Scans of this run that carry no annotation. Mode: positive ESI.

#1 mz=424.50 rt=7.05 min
STRONG: 89.0592, 133.0857, 173.0798, 177.1124, 207.0320, 295.0996, 351.2007, 401.2424, 402.2162, 404.2264, 405.1558, 406.1566, 407.1477, 409.1986, 411.2227, 412.2239, 415.2139, 420.1860

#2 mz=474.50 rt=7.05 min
STRONG: 120.0816, 147.0673, 221.0838, 233.1660, 261.1628, 341.0200, 429.0894, 445.1282, 445.2723, 453.1709, 453.2471, 453.7510, 455.1848, 461.2722, 463.2962, 464.3005, 467.2090, 469.2087

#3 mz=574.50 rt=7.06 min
STRONG: 545.2698, 553.2502, 555.2407, 556.2416, 557.2572, 559.2781, 561.2636, 562.2813, 569.2217, 571.2299, 572.3417 | WEAK: 485.2580, 487.2971, 554.2635, 558.2289, 563.2792, 564.2919, 570.2244

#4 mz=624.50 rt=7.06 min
STRONG: 355.0695, 531.3132, 601.2433, 610.1800, 611.1811, 612.3338, 614.3397, 615.2642, 616.3671, 617.3709, 618.3831 | WEAK: 221.0841, 287.1289, 553.3004, 598.3583, 610.3120, 612.1985, 613.2159

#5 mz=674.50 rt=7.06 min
STRONG: 616.3766, 654.3340, 655.3297, 656.3572, 657.3614, 658.3429, 659.3046, 669.3431, 670.3362, 671.3168, 672.3378 | WEAK: 617.3719, 638.3412, 652.3345, 661.2830, 662.3649, 667.3815, 668.3494

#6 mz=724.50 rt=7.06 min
STRONG: 638.3529, 642.3728, 654.3344, 683.4095, 701.3111, 701.4026, 710.4011, 711.3061, 712.3921, 713.4099, 715.2773, 715.4151, 716.4315, 717.2516, 717.4210, 718.3231, 720.3525, 721.3875

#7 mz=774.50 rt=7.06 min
STRONG: 698.0289, 727.4523, 751.4209, 753.4156, 755.4015, 756.3885, 757.4180, 758.2314, 758.4161, 759.2981, 759.4056, 760.2280, 764.4291, 765.4037, 766.3975, 767.4199, 768.4293, 769.3935

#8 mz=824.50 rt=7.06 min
STRONG: 800.8871, 802.4827, 803.3775, 804.7521, 805.3701, 807.3815, 808.4073, 809.4165, 810.4468, 811.3789, 814.9189, 815.0604, 815.4128, 815.7661, 819.2913, 821.4078, 822.4413, 822.7225

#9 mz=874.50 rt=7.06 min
STRONG: 851.4756, 852.3937, 852.4489, 852.5797, 852.6929, 853.4651, 858.3054, 859.3898, 860.4618, 861.5023, 862.4736, 862.5490, 863.5003, 864.4764, 864.7492, 866.4507, 867.4818, 868.4084

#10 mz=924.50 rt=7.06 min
STRONG: 905.4888, 906.4872, 907.4883 | WEAK: 429.0791, 903.5472, 904.2653, 906.1365, 906.3224, 907.2604, 908.4684, 910.2886, 910.4935, 912.4636, 913.2299, 914.4859, 920.5485, 921.3013, 921.5272

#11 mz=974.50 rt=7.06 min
STRONG: 952.6110, 956.2092, 957.5125, 957.9107, 961.5230, 961.8520, 962.2203, 962.8917, 963.5099, 967.3291, 967.5558, 969.3462, 969.4605, 970.2101, 972.5793

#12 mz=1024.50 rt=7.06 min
STRONG: 1001.5192, 1001.7208, 1001.9191, 1002.1241, 1002.3240, 1002.5297, 1003.5925, 1006.1317, 1009.1053, 1009.3146, 1009.5208, 1009.7134, 1009.9166, 1010.1157, 1010.3362, 1013.9054, 1014.7234, 1018.5140

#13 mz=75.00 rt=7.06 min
STRONG: 53.0019, 59.0482, 60.0471, 61.0396, 69.0424 | WEAK: 55.0519, 56.0492, 58.0633, 60.0761, 61.0276, 65.0394, 70.0643, 72.0428, 72.0791, 73.0646, 73.0846

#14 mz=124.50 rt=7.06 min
STRONG: 58.0644, 59.0479, 59.0708, 65.0372, 72.0805, 73.0631, 77.0370, 91.0529, 114.0896, 118.0855, 121.0261 | WEAK: 61.0288, 67.0402, 81.0710, 83.0473, 84.0431, 119.0877, 120.0804

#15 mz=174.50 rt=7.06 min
STRONG: 59.0488, 72.0428, 73.0641, 91.0518, 105.0688, 115.0527, 118.0619, 120.0807, 130.0635, 135.0421, 135.0939, 146.0605, 149.0208, 158.0948, 159.1049, 162.1120, 163.0386, 171.0993

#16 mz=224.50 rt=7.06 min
STRONG: 60.0804, 91.0532, 115.0544, 117.0640, 118.0653, 119.0691, 130.0658, 142.0675, 143.0735, 144.0808, 145.0953, 146.0597, 147.0628, 149.0230, 170.0602, 188.0699, 189.0740, 205.1549

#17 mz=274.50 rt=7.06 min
STRONG: 149.0240, 150.0260 | WEAK: 120.0834, 121.0284, 133.0901, 138.0912, 152.1063, 177.1084, 205.0862, 226.0274, 237.1617, 251.1782, 252.1612, 255.1677, 259.1206, 261.1233, 267.1703, 270.2793

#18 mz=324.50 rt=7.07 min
STRONG: 89.0580, 133.0838, 177.1106, 221.1368, 239.1466, 283.1734 | WEAK: 87.0422, 90.0610, 134.0884, 178.1135, 188.0706, 195.1204, 247.1429, 251.1524, 265.1607, 305.1606, 309.1899, 321.1288

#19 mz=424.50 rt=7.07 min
STRONG: 89.0604, 133.0862, 217.1073, 295.1038, 351.2023, 401.2380, 404.2091, 404.2439, 405.1527, 406.1575, 407.1607, 409.1992, 411.2232, 412.2248, 415.2212, 418.2546, 419.1341, 420.1919

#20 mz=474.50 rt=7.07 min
STRONG: 120.0804, 147.0647, 190.1235, 233.1656, 275.1779, 341.0185, 429.0920, 445.1212, 445.2764, 446.2803, 451.1829, 453.2435, 463.2920, 464.2979, 465.1890, 467.2032, 469.1962, 472.2384

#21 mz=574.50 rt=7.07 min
STRONG: 485.2604, 545.2712, 553.2385, 555.2394, 556.2345, 557.2521, 558.2661, 559.2617, 559.3102, 560.2753, 561.2606, 562.2603, 563.2657, 567.2240, 569.2177, 570.2314, 571.2266, 572.3386

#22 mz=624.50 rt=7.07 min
STRONG: 355.0728, 531.3214, 610.1812, 611.1912, 614.3568, 615.2666, 616.3733, 617.3754, 618.3777 | WEAK: 553.2978, 598.3621, 599.3785, 610.3120, 612.1742, 612.3387, 614.2063, 617.2579, 620.3090

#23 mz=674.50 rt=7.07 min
STRONG: 616.3730, 638.3486, 654.3335, 655.3386, 656.3616, 657.3568, 658.3400, 670.3342, 671.3333, 672.3389 | WEAK: 569.2723, 617.3826, 652.3204, 659.2860, 660.3456, 667.3875, 668.3336, 669.3733

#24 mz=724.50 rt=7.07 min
STRONG: 638.3520, 639.3687, 642.3832, 643.4136, 654.3368, 701.3209, 702.3516, 703.3100, 709.4174, 710.3912, 711.2853, 712.3637, 713.4069, 715.3401, 715.4313, 717.4269, 718.3221, 721.3729

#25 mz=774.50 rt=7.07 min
STRONG: 727.4382, 750.4226, 751.4227, 752.4244, 753.4030, 755.4008, 756.3895, 758.2278, 758.4200, 761.2240, 762.2330, 764.4310, 765.4058, 766.4223, 767.4310, 768.4290, 769.4112, 770.3845

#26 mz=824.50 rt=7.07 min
STRONG: 112.8940, 765.3715, 803.4199, 804.4968, 804.7352, 805.3410, 806.3216, 807.4255, 808.3969, 809.4525, 811.4045, 812.9396, 813.4053, 813.4577, 814.4122, 815.4042, 817.4242, 822.3400

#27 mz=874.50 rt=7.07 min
STRONG: 577.5110, 579.5321, 851.4053, 851.4814, 852.3691, 852.4365, 853.5327, 859.3211, 860.4998, 861.5295, 862.5191, 863.4236, 863.9800, 864.1719, 864.6988, 865.6965, 868.4174, 870.4837

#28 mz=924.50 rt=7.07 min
STRONG: 905.4880, 906.4852, 907.4879, 908.4802, 922.0106 | WEAK: 902.3840, 903.4750, 904.5894, 906.2580, 907.2777, 908.2693, 909.2631, 910.4836, 914.4978, 917.4726, 920.2509, 920.5465, 922.5050

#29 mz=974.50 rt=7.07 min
STRONG: 950.6365, 952.4374, 955.4366, 956.5008, 957.1959, 957.9310, 958.4216, 961.5239, 961.8752, 962.1869, 962.5008, 963.4542, 964.4888, 967.4492, 969.1511, 969.5049, 970.5859, 972.5932

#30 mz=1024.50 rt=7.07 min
STRONG: 1001.3094, 1001.5112, 1001.7134, 1001.9156, 1002.1187, 1002.3241, 1002.5219, 1006.1077, 1006.5171, 1009.7048, 1009.9149, 1010.1171, 1010.3110, 1010.5280, 1014.5118, 1014.7064, 1018.1249, 1018.5266

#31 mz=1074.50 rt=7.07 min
STRONG: 1052.6099, 1054.3134, 1054.5112, 1055.6223, 1057.8647, 1059.5240, 1060.2300, 1061.8615, 1062.2343, 1063.4991, 1064.0801, 1064.2249, 1065.5013, 1069.4219, 1070.4706, 1071.5603, 1072.1577, 1072.4398

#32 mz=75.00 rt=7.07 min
STRONG: 53.0031, 59.0498, 60.0436, 61.0375, 69.0457 | WEAK: 51.0238, 53.0384, 55.0551, 56.0512, 58.8742, 60.0818, 67.0523, 70.0685, 72.0427, 72.0814, 73.0640

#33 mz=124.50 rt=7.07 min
STRONG: 58.0639, 59.0482, 59.0719, 65.0379, 70.0656, 73.0638, 118.0847, 119.0867, 121.0247 | WEAK: 55.0519, 72.0804, 77.0375, 91.0519, 106.0594, 109.0108, 110.0535, 114.0898, 122.0970

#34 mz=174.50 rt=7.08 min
STRONG: 72.0442, 91.0532, 103.0416, 105.0669, 107.0492, 118.0670, 120.0803, 121.0254, 131.0836, 133.0638, 135.0446, 138.0602, 149.0224, 158.0970, 162.1109, 163.0377, 169.1299, 171.1192

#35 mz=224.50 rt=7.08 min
STRONG: 118.0643, 143.0719, 144.0795, 146.0588, 149.0225, 170.0591, 188.0689, 189.0738, 205.1572 | WEAK: 59.0592, 60.0793, 93.0668, 115.0522, 117.0640, 119.0674, 130.0649, 142.0636, 147.0637

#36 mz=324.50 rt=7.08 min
STRONG: 89.0581, 133.0838, 177.1109, 221.1386, 239.1497, 283.1741 | WEAK: 87.0436, 131.0700, 134.0874, 178.1135, 188.0694, 195.1205, 247.1439, 301.1389, 305.1490, 308.1914, 309.1887, 321.1270

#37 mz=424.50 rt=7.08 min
STRONG: 87.0429, 133.0853, 173.0793, 207.0313, 217.1092, 221.0825, 401.2391, 404.2334, 405.1519, 406.1741, 407.1751, 409.2005, 411.2234, 412.2267, 413.2373, 414.1981, 420.1859, 421.1746

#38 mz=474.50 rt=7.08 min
STRONG: 120.0787, 221.0846, 233.1629, 261.1542, 341.0168, 429.0863, 445.1199, 445.2668, 446.1227, 451.1762, 453.1742, 453.2415, 453.7453, 461.2706, 463.2909, 464.2939, 469.2026 | WEAK: 467.1838

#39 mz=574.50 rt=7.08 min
STRONG: 553.2332, 554.2599, 555.2460, 556.2430, 557.2527, 558.2609, 559.2546, 561.2737, 562.2697, 569.2180, 570.2275, 571.2297, 572.3402 | WEAK: 487.2841, 543.2819, 560.2856, 564.2931, 565.3172

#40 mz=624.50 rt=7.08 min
STRONG: 355.0681, 610.1848, 614.3463, 615.2656, 616.3718, 617.3781, 618.3763 | WEAK: 356.0763, 513.3092, 531.3146, 532.3237, 598.3578, 601.2478, 610.3091, 611.1847, 612.1873, 612.3248, 615.3569

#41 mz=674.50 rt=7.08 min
STRONG: 616.3678, 654.3344, 655.3387, 656.3564, 657.3627, 658.3420, 670.3397, 671.3179, 672.3365 | WEAK: 569.2635, 617.3790, 650.3139, 651.3085, 652.3310, 653.3557, 659.2816, 661.2855, 667.3693

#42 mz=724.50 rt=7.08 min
STRONG: 638.3514, 641.2985, 642.3798, 654.3208, 684.4093, 703.3062, 705.2746, 707.3916, 708.3057, 709.4322, 710.4031, 711.4384, 712.3440, 713.4037, 715.4248, 717.4117, 719.3228, 721.3530

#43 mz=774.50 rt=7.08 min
STRONG: 725.4109, 727.4440, 750.4229, 751.4081, 753.4120, 754.3913, 755.3873, 758.2156, 758.4069, 759.2098, 760.2225, 761.2374, 764.4384, 765.3994, 766.4225, 767.4162, 768.4234, 769.3874

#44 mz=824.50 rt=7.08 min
STRONG: 749.4484, 767.4210, 802.3462, 803.3724, 804.6328, 806.3115, 808.3488, 809.0779, 809.4413, 810.4169, 811.4027, 812.3447, 813.4362, 814.4279, 819.8801, 820.4148, 821.3483, 822.3251

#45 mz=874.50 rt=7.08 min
STRONG: 579.5378, 836.4985, 850.4819, 851.7868, 852.0234, 852.4067, 854.4173, 854.5253, 859.4385, 860.5095, 861.5085, 862.5137, 863.5387, 863.9796, 864.4810, 868.4256, 870.4846, 872.9551

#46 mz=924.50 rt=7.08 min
STRONG: 905.4896, 906.4938, 907.4900, 908.5079 | WEAK: 112.8970, 876.2946, 902.6245, 904.5405, 907.8301, 909.2355, 909.4922, 910.4800, 911.3857, 911.4904, 913.3782, 917.2170, 917.3828, 919.5203

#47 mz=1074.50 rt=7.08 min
STRONG: 112.8946, 250.9156, 285.0859, 620.4328, 742.4017, 860.3647, 1018.3338, 1030.4093, 1033.7394, 1047.6664, 1051.2394, 1052.5264, 1054.2223, 1056.5989, 1057.6273, 1058.4747, 1058.5277, 1071.2146

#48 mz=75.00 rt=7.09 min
STRONG: 53.0007, 59.0490, 61.0382, 69.0435 | WEAK: 51.0222, 53.0381, 56.9673, 58.0271, 60.0551, 60.0798, 70.0470, 70.0622, 73.0602

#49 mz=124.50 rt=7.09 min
STRONG: 55.0537, 58.0656, 59.0498, 59.0724, 65.0391, 73.0655, 91.0562, 93.0598, 118.0876, 121.0288 | WEAK: 67.0565, 72.0809, 79.0541, 84.0460, 103.0551, 114.0919, 119.0900, 122.0960

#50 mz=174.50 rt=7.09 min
STRONG: 69.0707, 70.0660, 72.0439, 81.0709, 91.0542, 117.0637, 119.0792, 120.0802, 121.0290, 133.0652, 135.0437, 146.0605, 149.0257, 157.0948, 161.0951, 162.1142, 163.0404, 170.0967

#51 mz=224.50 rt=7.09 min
STRONG: 85.0275, 93.0689, 115.0539, 117.0615, 118.0651, 130.0653, 143.0752, 144.0805, 145.1004, 146.0597, 149.0228, 159.0677, 165.0523, 170.0605, 188.0698, 189.0738, 205.1562, 220.1826

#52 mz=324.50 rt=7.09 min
STRONG: 89.0593, 133.0854, 177.1117, 221.1374, 239.1477, 283.1743, 321.1274 | WEAK: 134.0887, 163.0962, 178.1169, 247.1429, 273.1348, 301.1382, 309.1906, 315.1240, 319.1285, 320.2010, 322.1394

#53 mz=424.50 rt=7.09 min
STRONG: 133.0854, 173.0807, 217.1075, 404.2187, 405.1513, 407.1623, 409.1802, 411.2217, 412.2282, 413.2424 | WEAK: 89.0583, 155.0708, 195.1178, 207.0317, 295.1015, 351.2068, 401.2349, 420.1795

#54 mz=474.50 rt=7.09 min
STRONG: 233.1641, 341.0197, 342.0227, 429.0928, 445.1197, 445.2729, 451.1734, 453.2485, 463.2930, 464.2933, 469.2053 | WEAK: 120.0797, 190.1201, 446.1252, 446.2792, 453.1953, 454.2451, 467.1960

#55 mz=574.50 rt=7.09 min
STRONG: 553.2549, 555.2466, 556.2415, 557.2507, 559.2490, 559.3083, 560.2791, 561.2617, 561.3097, 562.2771, 564.3174, 569.2197, 570.2298, 571.2469, 572.2452, 572.3453 | WEAK: 552.2106, 558.2462

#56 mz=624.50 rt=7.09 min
STRONG: 610.1826, 611.1823, 614.3474, 616.3732, 617.3741, 618.3743 | WEAK: 355.0674, 531.3189, 532.3161, 601.2586, 602.2789, 610.3217, 612.1837, 612.3308, 613.2068, 615.2526, 615.3456, 617.2745

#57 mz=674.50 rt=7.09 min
STRONG: 616.3752, 651.3168, 652.3232, 654.3373, 655.3376, 656.3576, 657.3578, 658.3428, 668.3621, 670.3253, 671.3184, 672.3401 | WEAK: 429.0878, 617.3657, 638.3442, 650.3174, 661.2764, 671.3740

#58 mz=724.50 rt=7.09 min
STRONG: 638.3607, 642.3831, 654.3335, 701.2893, 701.4241, 702.4000, 703.3171, 705.3245, 710.2648, 713.3685, 714.3168, 715.2881, 715.4183, 716.3286, 717.4218, 719.3157, 720.3376, 721.3760

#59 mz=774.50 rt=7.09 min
STRONG: 727.4428, 728.4231, 750.4241, 751.3892, 751.4313, 753.3972, 755.3954, 758.4036, 759.2313, 761.2266, 764.4378, 765.4083, 766.4089, 767.4303, 768.4269, 769.4488, 771.3951, 772.3662

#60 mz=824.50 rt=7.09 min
STRONG: 725.0741, 765.3920, 794.4216, 795.4011, 802.3544, 805.3345, 806.3474, 807.3976, 807.4432, 809.4294, 810.4558, 812.4264, 813.4330, 815.4221, 816.3940, 817.3648, 819.3363, 822.3569

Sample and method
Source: Homo sapiens
Instrument: TripleTOF 5600+
Study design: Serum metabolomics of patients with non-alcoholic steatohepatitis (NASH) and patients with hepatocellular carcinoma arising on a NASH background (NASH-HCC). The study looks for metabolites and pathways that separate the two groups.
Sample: method: SWATH positive mode; material: serum; clinical group: NASH with hepatocellular carcinoma
Project: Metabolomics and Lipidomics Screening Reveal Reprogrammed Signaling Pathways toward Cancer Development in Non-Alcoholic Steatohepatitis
